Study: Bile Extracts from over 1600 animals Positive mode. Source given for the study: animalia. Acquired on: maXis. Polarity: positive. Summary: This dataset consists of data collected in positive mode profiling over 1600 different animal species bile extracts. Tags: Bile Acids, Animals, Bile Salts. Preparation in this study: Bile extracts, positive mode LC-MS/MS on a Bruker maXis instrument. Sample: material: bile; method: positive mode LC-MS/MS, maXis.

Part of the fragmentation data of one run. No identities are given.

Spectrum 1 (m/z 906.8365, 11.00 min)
# mass/charge,I
95.088,425
131.087,525
145.101,828
158.965,1271
226.953,9999
227.951,402
294.917,495
294.946,1369
329.249,420
362.865,618
362.929,2971
430.913,1334
431.926,478
432.943,443
498.906,851

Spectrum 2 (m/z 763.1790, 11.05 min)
# mass/charge,I
95.087,695
109.097,525
117.075,577
121.098,540
153.091,740
167.049,651
200.948,858
216.925,932
218.921,525
226.954,2573
239.092,525
241.091,629
252.978,592
300.061,673
359.041,555
361.013,577
417.025,503
437.194,555
506.094,540
763.181,9999

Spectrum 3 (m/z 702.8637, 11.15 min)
# mass/charge,I
135.003,236
158.928,262
158.963,3232
159.971,294
162.051,213
167.993,1357
184.074,326
226.904,643
226.950,9999
227.955,366
237.223,242
239.095,225
265.216,406
287.274,225
294.919,205
294.943,539
322.253,199
335.191,205
362.873,233
362.928,962
363.918,207
386.345,213
430.876,248
430.916,216
643.530,193

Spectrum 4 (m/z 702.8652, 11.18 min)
# mass/charge,I
96.092,256
121.106,221
147.129,250
158.963,4028
167.992,2179
168.994,303
184.075,345
195.175,512
204.065,241
226.856,244
226.950,9999
228.954,421
229.166,203
238.061,203
265.213,845
265.278,203
275.226,218
280.213,215
292.942,197
294.930,439
335.170,280
362.927,1228
420.817,206
430.881,262
430.923,350
700.627,200

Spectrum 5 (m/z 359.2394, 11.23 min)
# mass/charge,I
158.956,984
359.238,9999

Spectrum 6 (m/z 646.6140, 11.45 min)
# mass/charge,I
97.102,431
100.105,454
114.089,424
121.099,323
158.962,478
181.187,273
226.928,270
249.954,262
264.273,1005
282.261,277
304.960,377
360.304,258
362.304,366
364.357,9999
365.280,370
365.353,2651
366.358,482
386.223,258
386.346,304
390.365,277
643.589,601

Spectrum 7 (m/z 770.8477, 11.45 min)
# mass/charge,I
158.962,1727
163.038,224
226.950,9999
294.939,1418
332.168,213
362.926,1571
430.880,323
430.920,406
494.510,216
498.894,306
602.361,201
706.632,221

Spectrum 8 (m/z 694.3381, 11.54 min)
# mass/charge,I
100.079,348
136.020,333
139.139,338
158.969,622
167.989,734
218.921,415
226.953,1134
236.220,323
270.990,328
310.181,801
310.252,9999
311.247,2263
312.255,801
360.336,352
362.373,323
386.350,328
387.333,357
392.259,709
392.330,7841
393.331,1722
394.327,468
527.349,3310
528.350,1564
529.343,1235
530.344,888
692.560,352

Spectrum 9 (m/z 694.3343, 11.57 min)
# mass/charge,I
126.120,553
134.999,602
167.994,574
216.920,965
226.948,1042
294.938,700
310.215,1792
310.257,8266
311.200,581
311.261,2946
312.228,658
325.032,469
365.104,539
386.328,623
392.333,9999
393.285,497
393.330,2134
394.332,805
527.274,868
527.350,4506
528.364,1532
529.369,532
691.493,483

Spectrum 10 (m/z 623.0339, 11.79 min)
# mass/charge,I
134.989,2754
148.028,2290
158.979,2600
280.996,2630
283.261,2847
290.942,3218
364.358,4766
365.355,4703
391.974,3528
413.988,3713
416.979,2166
455.949,3095
475.960,4239
476.001,3559
477.933,2568
477.996,3745
540.000,8848
541.041,2568
541.361,2166
620.532,2476
621.374,2104
621.415,3342
623.039,9999

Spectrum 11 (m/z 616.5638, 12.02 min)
# mass/charge,I
167.993,1260
168.823,422
208.969,405
277.946,428
286.986,382
332.291,9999
333.235,382
333.294,2588
343.198,502
363.190,662
616.560,6152

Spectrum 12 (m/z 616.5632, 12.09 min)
# mass/charge,I
140.062,560
158.957,978
167.991,2553
168.977,500
169.999,717
208.962,583
226.941,657
276.953,784
332.180,583
332.290,9999
333.294,2890
338.342,508
363.164,679
459.140,560
600.617,530
616.561,8774

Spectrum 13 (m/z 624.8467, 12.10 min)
# mass/charge,I
105.063,310
134.998,428
158.968,1276
168.006,433
200.943,816
204.958,456
216.923,2306
218.916,670
226.953,3112
270.989,365
290.930,369
294.946,478
311.284,383
331.955,410
340.357,365
347.279,319
350.987,319
351.964,319
352.943,319
355.149,310
371.986,333
395.898,342
415.955,315
415.978,583
456.008,342
467.396,305
477.971,511
539.965,1044
540.008,1909
540.987,542
559.029,447
621.865,456
621.948,1919
622.028,9999
623.037,1167

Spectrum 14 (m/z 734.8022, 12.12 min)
# mass/charge,I
134.998,596
158.962,2246
167.994,437
176.061,408
200.950,1520
216.916,431
226.884,414
226.948,9999
243.948,698
294.943,715
310.913,408
324.938,437
362.931,794
420.874,380
430.886,391

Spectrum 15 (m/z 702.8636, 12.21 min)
# mass/charge,I
158.963,2309
184.072,856
226.949,9999
227.953,332
294.935,379
362.924,1082
430.866,108
430.915,556

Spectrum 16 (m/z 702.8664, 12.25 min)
# mass/charge,I
158.964,2405
184.072,1233
185.077,131
226.951,9999
227.954,210
294.939,440
362.927,1162
430.916,472

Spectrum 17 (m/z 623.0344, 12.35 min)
# mass/charge,I
105.986,449
125.982,502
254.924,446
267.939,408
269.936,572
287.950,904
289.940,461
292.915,711
329.950,787
331.951,809
351.959,1324
352.943,487
353.935,471
353.959,474
371.966,420
373.938,528
373.965,423
393.920,547
393.967,2650
394.968,521
395.965,604
411.972,401
413.966,967
414.950,540
415.981,973
455.955,1220
455.991,1555
457.976,904
475.997,1469
477.005,461
477.990,2712
478.983,446
540.006,7539
541.010,1027
558.009,2098
623.034,9999

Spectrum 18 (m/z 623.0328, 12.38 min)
# mass/charge,I
204.969,602
247.925,521
269.937,455
287.945,424
289.939,847
290.927,659
291.935,806
292.922,578
309.941,434
331.953,1860
333.950,555
351.956,1070
352.940,440
353.960,500
371.967,442
373.968,714
391.970,424
393.964,2674
394.967,429
395.967,539
411.974,507
413.969,1596
414.960,408
415.974,2004
455.992,1316
457.960,646
457.985,586
475.995,2219
477.918,1031
477.988,5205
478.999,615
539.899,814
540.010,9999
540.997,1240
558.013,3463
623.036,9456

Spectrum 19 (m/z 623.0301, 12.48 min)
# mass/charge,I
125.988,445
245.943,335
247.933,462
265.943,383
267.943,325
269.936,493
287.947,526
289.942,922
290.926,532
291.939,591
311.953,422
329.958,589
331.954,1169
333.952,478
349.961,360
351.954,1221
353.952,686
371.969,341
373.965,465
391.971,428
393.971,3130
411.979,463
413.978,1643
415.972,2136
455.987,1886
457.991,905
475.993,2500
476.992,319
477.990,4287
478.990,420
494.013,321
540.003,9999
541.008,1503
558.019,2901
559.006,332
623.035,9113

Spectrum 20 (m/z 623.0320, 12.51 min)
# mass/charge,I
125.991,556
204.975,465
247.931,422
265.946,447
269.939,635
274.929,354
287.947,454
289.950,635
290.926,525
291.933,399
311.942,312
329.959,333
331.953,1317
333.953,373
349.960,330
351.963,716
353.960,409
373.958,324
393.970,1839
413.973,1666
415.969,1171
416.949,359
455.989,1775
457.978,593
475.994,1859
477.988,4060
478.985,522
540.006,9999
541.007,1200
558.018,3108
623.034,8325

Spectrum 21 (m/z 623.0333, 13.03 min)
# mass/charge,I
125.992,431
269.943,477
287.945,574
289.943,858
290.929,502
291.940,447
311.946,370
329.957,610
331.955,1231
333.948,319
349.956,394
351.961,1091
353.959,479
373.962,453
391.977,317
393.969,2595
395.972,356
411.982,333
413.977,1667
415.972,1325
455.986,2077
457.981,813
475.993,2639
477.990,4356
478.986,554
494.001,340
540.005,9999
541.012,1025
558.016,3541
559.022,532
602.023,380
623.034,9295

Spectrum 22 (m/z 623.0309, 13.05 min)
# mass/charge,I
125.991,320
204.975,452
245.935,322
269.938,503
287.948,427
289.944,491
290.926,476
291.939,420
309.942,315
311.946,384
331.951,1068
332.941,337
333.944,435
349.962,470
351.957,1004
352.944,394
353.952,490
354.943,404
373.966,471
393.971,2108
395.968,312
413.979,1563
415.974,1398
455.987,1968
457.984,771
475.995,2204
477.004,372
477.990,3627
478.990,564
539.892,429
540.007,9999
541.009,1349
558.018,3265
559.021,526
623.031,8883

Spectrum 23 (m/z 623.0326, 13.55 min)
# mass/charge,I
125.990,340
204.972,389
247.931,495
269.939,542
287.947,614
289.941,772
290.926,662
291.936,386
309.951,427
311.948,432
329.957,473
331.957,1287
333.945,418
349.962,376
351.961,867
352.944,373
353.954,410
371.970,339
373.962,426
391.969,410
393.970,2358
395.966,420
413.977,1377
415.972,1473
416.956,392
455.984,2048
457.984,753
475.992,2268
477.987,4119
478.985,532
540.007,9999
541.007,1235
558.018,3374
559.021,429
623.032,9453
